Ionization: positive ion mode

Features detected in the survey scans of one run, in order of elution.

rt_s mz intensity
456 167.147 4.6e1
456 490.359 4.3e1
456 376.311 4.1e1
456 882.480 3.8e1
456 214.160 3.8e1
456 661.495 3.7e1
456 675.459 2.0e1
456 161.138 2.0e1
456 301.258 6.6e1
456 367.158 4.7e1
456 313.246 4.4e1
456 283.247 3.2e1
457 389.164 3.8e1
457 463.312 2.5e1
457 257.232 4.4e1
458 323.083 3.6e1
458 613.296 2.1e1
458 111.990 2.1e1
459 269.181 5.7e1
459 158.009 2.0e1
459 158.004 1.9e1
459 115.971 1.6e1
461 598.315 4.8e1
461 750.317 7.2e1
461 310.098 4.4e1
461 599.326 3.3e1
461 215.169 3.1e1
461 167.147 2.6e1
461 311.100 2.4e1
461 123.080 1.9e1
462 749.312 7.2e1
462 135.120 6.6e1
462 121.103 4.7e1
462 761.325 3.6e1
462 123.086 2.3e1
462 762.313 2.1e1
462 489.242 1.8e1
462 109.104 1.7e1
462 105.073 5.6e1
462 121.107 4.3e1
